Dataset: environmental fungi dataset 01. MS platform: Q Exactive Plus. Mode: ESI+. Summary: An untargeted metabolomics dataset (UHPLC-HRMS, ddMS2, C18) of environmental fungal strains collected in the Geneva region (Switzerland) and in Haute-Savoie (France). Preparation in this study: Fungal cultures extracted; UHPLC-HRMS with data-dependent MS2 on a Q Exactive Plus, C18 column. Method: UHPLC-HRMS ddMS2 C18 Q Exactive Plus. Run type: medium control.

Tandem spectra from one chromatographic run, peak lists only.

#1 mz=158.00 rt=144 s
78.9977 14
97.0081 48
106.9923 27
125.0027 100
139.0181 5
148.0186 2
158.0030 2

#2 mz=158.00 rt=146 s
78.9977 13
97.0081 49
106.9923 29
125.0027 100
139.0182 5
148.0184 3
158.0028 3

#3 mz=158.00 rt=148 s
78.9977 15
97.0081 48
106.9923 27
125.0027 100
139.0182 5
148.0186 2
158.0028 3

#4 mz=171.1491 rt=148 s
53.9398 3
55.0551 11
67.0066 2
69.0705 2
72.0451 55
78.9977 1
83.0862 17
88.9529 3
89.0715 56
97.0081 5
97.1014 3
103.9398 1
107.0857 1
125.0962 1
126.9557 5
130.0081 1
144.9659 5
148.0185 4
171.1492 100

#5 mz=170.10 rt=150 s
55.9353 12
69.9344 1
70.9585 3
87.9449 1
88.9691 7
92.0500 13
93.0578 21
105.9555 2
113.9637 1
114.9716 4
123.9657 3
128.9509 52
128.9710 4
146.9614 42
146.9808 10
160.9769 1
170.0964 100

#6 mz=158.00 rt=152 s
78.9977 14
97.0081 47
106.9924 27
125.0027 100
139.0182 5
148.0186 2
158.0029 2

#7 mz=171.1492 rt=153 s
53.9398 3
55.0551 12
69.0705 4
72.0451 51
83.0862 16
88.9528 2
89.0715 58
97.0079 4
111.0807 1
121.9501 2
125.0967 2
126.9554 5
130.0075 2
144.9659 3
148.0183 5
171.1492 100

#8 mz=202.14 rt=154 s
67.0759 4
71.0499 16
86.0971 100
132.1020 60
156.1380 8
159.9693 4
160.9713 5

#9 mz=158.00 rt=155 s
78.9977 13
97.0081 48
106.9923 28
125.0027 100
139.0182 5
148.0188 2
158.0028 2

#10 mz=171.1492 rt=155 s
53.9398 3
55.0551 12
69.0706 3
72.0452 59
83.0862 14
88.9528 1
89.0715 61
97.0081 4
120.0239 2
125.0962 1
126.9554 5
130.0081 3
144.9663 4
146.9613 1
148.0184 7
171.1492 100

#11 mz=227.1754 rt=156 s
69.0706 9
72.0451 5
86.0970 100
98.0969 2
114.0918 8
121.1012 2
154.1592 15
182.1541 18
199.1804 25
203.9384 2
227.1754 74

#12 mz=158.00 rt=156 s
78.9977 14
97.0081 46
106.9924 27
125.0028 100
139.0184 4
148.0186 3
158.0031 3

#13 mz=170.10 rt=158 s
55.9353 10
65.0394 1
70.9584 1
87.9448 2
88.9692 7
90.9482 2
92.0501 13
93.0579 19
105.9554 3
114.9717 4
123.9657 3
128.9510 52
146.9614 44
146.9806 12
160.9769 2
170.0964 100

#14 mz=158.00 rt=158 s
78.9977 16
97.0082 52
106.9924 29
125.0028 100
139.0183 6
148.0186 2
158.0028 3

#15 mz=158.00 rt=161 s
78.9977 15
97.0081 48
106.9924 27
125.0027 100
139.0183 5
148.0185 2
158.0028 3

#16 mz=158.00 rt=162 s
78.9977 16
97.0081 51
106.9924 28
125.0028 100
139.0182 4
148.0186 2
158.0031 3

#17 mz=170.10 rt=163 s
55.9353 10
70.9585 3
72.9379 1
87.9451 2
88.9691 7
92.0501 15
93.0579 22
105.9555 1
114.9720 4
123.9660 2
128.9510 55
128.9713 3
146.9615 48
146.9807 10
160.9771 2
170.0965 100

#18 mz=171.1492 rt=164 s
53.9399 3
55.0551 9
69.0706 3
72.0452 61
83.0863 14
88.9530 3
89.0716 55
97.0082 6
120.0238 1
126.9558 5
130.0077 3
144.9663 5
148.0187 5
171.1493 100

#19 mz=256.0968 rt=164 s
115.0550 7
165.0698 17
167.0728 8
180.0812 12
182.0965 55
210.0914 28
228.1020 100
256.0966 7

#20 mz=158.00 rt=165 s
78.9977 16
97.0082 51
106.9924 28
125.0028 100
139.0184 5
148.0186 2
158.0029 2

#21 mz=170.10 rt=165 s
55.9352 11
65.0393 1
70.9586 2
87.9452 3
88.9691 7
90.9482 3
92.0502 14
93.0579 24
105.9552 3
106.9792 1
114.9719 3
128.9510 53
128.9711 4
146.9615 48
146.9806 10
170.0965 100

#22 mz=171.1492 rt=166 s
53.9399 4
55.0551 12
67.0055 2
69.0706 3
72.0452 55
78.9979 1
83.0863 14
88.9531 1
89.0716 54
97.0081 4
97.0653 1
97.1020 1
120.0239 3
126.9555 4
129.9531 1
130.0079 3
135.1174 1
144.9660 2
147.9639 1
148.0188 6
171.1493 100

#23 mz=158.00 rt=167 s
78.9978 14
97.0082 53
106.9924 27
121.0079 2
125.0028 100
139.0183 5
148.0185 3
158.0031 3

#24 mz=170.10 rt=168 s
55.9353 9
65.0394 1
70.9587 2
87.9451 2
88.9692 7
92.0501 14
93.0579 22
105.9555 1
106.9792 1
114.9717 3
123.9657 3
128.9510 55
128.9711 4
146.9615 47
146.9806 10
148.9771 2
170.0965 100

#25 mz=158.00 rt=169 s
78.9978 15
97.0082 47
106.9924 29
121.0080 2
125.0028 100
139.0183 5
148.0187 3
158.0031 3

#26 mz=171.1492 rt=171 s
53.9400 2
55.0552 11
69.0705 4
72.0452 56
83.0863 17
89.0716 56
97.0083 5
111.0806 2
126.9555 4
130.0080 3
135.1172 1
144.9664 3
146.9614 1
148.0185 7
171.1493 100

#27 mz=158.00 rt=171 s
78.9977 15
97.0082 50
106.9924 28
125.0028 100
139.0183 5
148.0185 3
158.0028 2

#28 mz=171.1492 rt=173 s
53.9399 2
55.0551 9
69.0706 1
72.0452 59
83.0862 17
88.9529 2
89.0716 59
94.0611 1
97.0081 6
120.0235 1
126.9558 4
129.9526 2
130.0080 4
144.9661 4
147.9644 1
148.0185 7
171.1494 100

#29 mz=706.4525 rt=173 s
56.0505 1
62.0900 1
80.9055 1
98.0970 16
136.1342 1
169.8619 1
276.8224 1
380.3292 1
398.3451 3
542.0671 1
706.4527 100

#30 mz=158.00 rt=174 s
78.9978 15
97.0082 47
106.9924 25
125.0028 100
139.0182 5
148.0184 2
158.0030 3

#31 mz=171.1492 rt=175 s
53.9399 4
55.0552 11
69.0707 3
72.0452 54
83.0863 15
88.9530 2
89.0716 54
93.0582 1
97.0083 6
120.0239 1
121.9507 1
126.9558 4
130.0083 3
144.9665 4
148.0188 6
171.1494 100

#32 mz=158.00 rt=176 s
78.9978 14
97.0082 48
106.9924 27
125.0028 100
139.0184 5
148.0188 2
158.0029 3

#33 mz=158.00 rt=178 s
78.9978 13
97.0082 48
106.9924 26
125.0028 100
139.0183 5
148.0186 3
158.0032 2

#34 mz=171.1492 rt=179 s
55.0551 9
67.0033 3
69.0706 2
72.0452 53
83.0863 14
88.9531 2
89.0716 61
97.0083 6
120.0239 1
126.9555 4
129.0703 6
130.0083 1
144.9661 4
148.0188 6
171.1494 100

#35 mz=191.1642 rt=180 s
57.0708 19
59.0501 100
80.9457 2
116.9666 6
120.0808 2
139.9824 7
167.9772 15

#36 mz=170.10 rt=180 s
55.9353 11
70.9586 3
87.9451 3
88.9692 8
92.0502 14
93.0579 22
105.9553 1
114.9718 3
123.9660 2
128.9510 59
128.9713 3
146.9615 55
146.9807 11
160.9770 1
170.0965 100

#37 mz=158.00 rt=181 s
78.9978 15
97.0082 51
106.9925 31
125.0029 100
139.0184 5
148.0189 3
158.0031 3

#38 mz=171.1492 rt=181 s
55.0552 11
67.0739 1
69.0707 5
72.0452 57
83.0862 16
89.0716 61
97.0083 5
120.0242 3
125.0962 1
126.9557 4
130.0082 2
144.9663 3
147.9648 1
148.0186 7
171.1494 100

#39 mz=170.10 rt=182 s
55.9353 10
70.9586 3
87.9451 1
88.9691 6
92.0501 12
93.0579 19
114.9719 4
123.9660 1
128.9510 50
128.9713 3
146.9616 44
146.9810 10
153.0697 1
160.9770 1
170.0965 100

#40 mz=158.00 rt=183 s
78.9977 15
97.0082 49
106.9924 28
125.0028 100
139.0183 5
148.0187 3
